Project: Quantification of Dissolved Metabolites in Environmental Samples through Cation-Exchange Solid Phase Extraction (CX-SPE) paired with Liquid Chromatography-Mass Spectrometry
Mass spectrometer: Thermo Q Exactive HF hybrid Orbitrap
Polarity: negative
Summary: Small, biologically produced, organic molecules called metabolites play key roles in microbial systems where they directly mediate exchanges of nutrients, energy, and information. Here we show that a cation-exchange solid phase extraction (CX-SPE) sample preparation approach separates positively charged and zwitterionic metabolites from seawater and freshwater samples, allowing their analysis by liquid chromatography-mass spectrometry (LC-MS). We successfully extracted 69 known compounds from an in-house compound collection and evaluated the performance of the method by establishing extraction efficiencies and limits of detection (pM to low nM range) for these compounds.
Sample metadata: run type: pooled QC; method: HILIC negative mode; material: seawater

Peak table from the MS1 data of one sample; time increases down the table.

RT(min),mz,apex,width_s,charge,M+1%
12.19,194.906,2.6e5,27,-,-
12.19,199.018,7.6e4,10,-,-
12.19,300.904,5.4e4,97,-,-
12.19,235.122,5.2e4,13,-,-
12.19,92.927,4.8e4,71,-,-
12.19,95.984,3.9e4,11,-,-
12.19,158.016,3.7e4,28,-,-
12.21,159.030,5.0e4,35,-,-
12.21,315.042,4.8e4,13,-,-
12.22,122.035,2.1e5,4,-,-
12.22,119.946,6.9e4,168,-,-
12.22,406.869,4.7e4,26,-,-
12.22,224.094,4.2e4,31,-,-
12.24,61.996,2.8e5,33,-,-
12.24,343.995,1.5e5,14,-,-
12.24,61.998,7.6e4,27,-,-
12.25,61.017,2.4e5,4,-,-
12.25,211.912,5.8e4,40,-,-
12.27,78.958,4.6e4,32,-,-
12.27,212.236,4.4e4,25,-,-
12.29,114.935,9.8e4,16,-,-
12.29,156.030,6.0e4,7,-,-
12.30,210.078,9.2e4,16,-,-
12.30,258.921,3.8e4,35,-,-
12.32,149.035,3.8e4,43,-,-
12.34,229.084,4.3e4,43,-,-
12.34,74.961,3.7e4,46,-,-
12.35,122.035,2.9e5,9,-,-
12.35,94.004,7.4e4,6,-,-
12.35,116.034,3.8e4,19,-,-
12.35,242.105,3.7e4,21,-,-
12.37,108.019,2.0e5,12,-,-
12.37,351.998,4.0e4,12,-,-
12.37,155.035,3.7e4,12,-,-
12.44,94.962,4.2e4,70,-,-
12.44,117.928,3.7e4,28,-,-
12.45,141.000,1.4e5,50,-,-
12.45,166.014,4.2e4,33,-,-
12.47,139.006,1.2e5,4,-,-
12.48,114.935,8.9e4,10,-,-
12.50,147.029,2.6e5,49,-,-
12.50,121.059,4.3e4,30,-,-
12.50,198.954,4.0e4,62,-,-
12.52,188.939,2.9e5,178,-,-
12.52,124.051,2.3e5,68,-,-
12.52,177.040,7.5e4,40,-,-
12.52,212.132,6.9e4,45,-,-
12.52,237.089,5.6e4,16,-,-
12.52,230.105,5.3e4,21,-,-
12.52,232.084,3.9e4,19,-,-
12.52,417.976,3.7e4,20,-,-
12.53,144.975,1.3e5,194,-,-
12.53,176.082,7.0e4,12,-,-
12.53,217.072,4.2e4,16,-,-
12.55,158.055,3.7e4,7,-,-
12.57,114.935,9.6e4,4,-,-
12.57,241.084,5.2e4,22,-,-
12.57,113.023,3.9e4,38,-,-
12.58,61.998,6.8e4,20,-,-
12.60,77.053,2.3e5,14,-,-
12.62,61.996,2.8e5,20,-,-
12.63,416.145,1.3e5,10,-,-
12.63,167.997,8.5e4,14,-,-
12.63,391.124,7.1e4,8,-,-
12.63,397.113,5.6e4,11,-,-
12.63,99.008,5.4e4,21,-,-
12.63,212.236,4.4e4,38,-,-
12.63,192.998,4.4e4,13,-,-
12.65,171.015,2.8e5,15,-,-
12.65,122.024,5.8e4,33,-,-
12.65,120.037,5.1e4,13,-,-
12.65,102.027,4.8e4,12,-,-
12.66,352.146,2.7e5,14,-,-
12.66,389.126,2.4e5,10,-,-
12.66,375.132,1.7e5,12,-,-
12.66,175.024,6.2e4,30,-,-
12.66,355.154,4.7e4,12,-,-
12.66,481.096,4.2e4,9,-,-
12.68,129.018,4.0e4,49,-,-
12.70,61.017,2.2e5,16,-,-
12.70,114.935,1.2e5,11,-,-
12.70,218.105,4.8e4,21,-,-
12.70,180.077,4.4e4,75,-,-
12.71,125.899,6.2e4,49,-,-
12.73,61.116,1.5e5,8,-,-
12.73,166.062,9.1e4,8,-,-
12.73,61.027,6.7e4,27,-,-
12.73,76.987,5.6e4,16,-,-
12.73,94.040,4.4e4,47,-,-
12.73,217.072,4.0e4,10,-,-
12.75,122.035,2.8e5,14,-,-
12.75,135.055,9.7e4,12,-,-
12.75,156.056,8.5e4,8,-,-
12.75,205.073,5.9e4,20,-,-
12.75,227.036,5.0e4,31,-,-
12.75,381.204,4.2e4,74,-,-
12.75,172.070,3.9e4,37,-,-
12.76,90.009,2.8e5,13,-,-
12.76,201.078,1.1e5,7,-,-
12.76,174.067,9.6e4,12,-,-
12.76,169.051,7.0e4,6,-,-
12.76,255.100,6.3e4,7,-,-
12.76,211.074,6.1e4,56,-,-
12.76,158.035,5.9e4,23,-,-
12.76,117.045,5.6e4,10,-,-
12.76,135.019,5.3e4,18,-,-
12.76,226.073,4.3e4,6,-,-
12.76,178.933,4.1e4,29,-,-
12.76,215.094,3.9e4,17,-,-
12.78,61.001,2.5e5,11,-,-
12.78,61.116,1.4e5,17,-,-
12.78,61.017,7.8e4,7,-,-
12.81,114.935,9.1e4,10,-,-
12.86,145.013,1.1e5,10,-,-
12.86,212.018,6.5e4,23,-,-
12.88,428.850,3.7e4,7,-,-
12.89,123.901,1.5e5,252,-,-
12.89,212.134,6.3e4,17,-,-
12.89,110.939,4.4e4,49,-,-
12.91,182.009,4.9e4,12,-,-
12.93,224.094,3.9e4,50,-,-
12.96,143.035,5.7e4,23,-,-
12.96,188.094,5.2e4,43,-,-
12.96,176.046,4.6e4,21,-,-
12.96,251.105,3.6e4,28,-,-
12.97,136.942,8.3e4,40,-,-
12.97,140.071,3.8e4,21,-,-
12.99,166.957,1.4e5,199,-,-
12.99,150.030,8.3e4,35,-,-
12.99,193.073,6.4e4,37,-,-
12.99,176.057,5.8e4,9,-,-
12.99,155.045,5.6e4,9,-,-
12.99,122.071,5.4e4,82,-,-
12.99,218.105,4.8e4,17,-,-
12.99,172.051,4.6e4,35,-,-
12.99,172.070,4.5e4,7,-,-
12.99,158.055,4.5e4,14,-,-
12.99,182.047,4.4e4,15,-,-
12.99,242.105,4.2e4,31,-,-
12.99,197.083,3.7e4,42,-,-
13.01,141.000,1.3e5,108,-,-
13.01,108.039,9.3e4,22,-,-
13.01,114.935,9.2e4,8,-,-
13.01,61.027,7.3e4,22,-,-
13.01,196.062,6.8e4,11,-,-
13.02,350.870,5.8e4,26,-,-
13.04,216.089,1.2e5,34,-,-
13.04,310.878,6.5e4,84,-,-
13.04,155.036,5.7e4,14,-,-
13.04,124.001,3.9e4,81,-,-
13.04,118.951,3.6e4,85,-,-
13.06,294.904,2.5e5,139,-,-
13.06,227.033,5.8e4,27,-,-
13.06,84.044,4.7e4,12,-,-
13.06,139.062,3.6e4,8,-,-
13.06,84.990,3.6e4,14,-,-
13.07,244.906,8.4e4,40,-,-
13.07,212.018,6.6e4,24,-,-
13.07,61.006,3.9e4,12,-,-
13.09,61.017,2.0e5,7,-,-
13.09,211.912,6.3e4,9,-,-
13.09,286.891,4.9e4,30,-,-
13.09,212.240,4.3e4,8,-,-
13.11,103.003,2.6e5,22,-,-
13.11,114.935,9.5e4,12,-,-
13.11,158.046,8.4e4,24,-,-
13.11,166.062,8.0e4,19,-,-
13.11,76.987,6.7e4,14,-,-
13.11,162.030,5.6e4,18,-,-
13.11,108.032,5.2e4,9,-,-
13.11,227.105,5.1e4,18,-,-
13.11,115.029,5.0e4,25,-,-
13.11,121.044,3.9e4,7,-,-
13.11,112.003,3.8e4,28,-,-
13.11,135.038,3.7e4,10,-,-
13.11,119.048,3.6e4,14,-,-
13.12,121.029,2.0e5,66,-,-
13.14,61.996,2.8e5,6,-,-
13.14,259.023,4.2e4,21,-,-
13.15,148.112,6.4e4,19,-,-
13.15,440.861,5.9e4,69,-,-
13.19,229.084,4.2e4,31,-,-
13.22,125.899,6.6e4,31,-,-
13.24,163.024,7.8e4,37,-,-
13.24,180.926,4.9e4,58,-,-
13.27,61.027,6.7e4,13,-,-
13.27,74.961,4.3e4,77,-,-
13.27,297.153,3.9e4,37,-,-
13.30,334.897,2.0e5,127,-,-
13.30,188.057,7.7e4,38,-,-
13.30,204.089,7.6e4,6,-,-
13.30,166.062,7.4e4,9,-,-
13.30,199.073,5.2e4,38,-,-
13.30,181.014,5.2e4,31,-,-
13.30,172.070,4.9e4,26,-,-
13.30,148.062,4.7e4,8,-,-
13.30,185.046,4.7e4,44,-,-
13.30,241.085,4.4e4,29,-,-
13.30,219.088,4.3e4,15,-,-
13.30,232.084,3.8e4,18,-,-
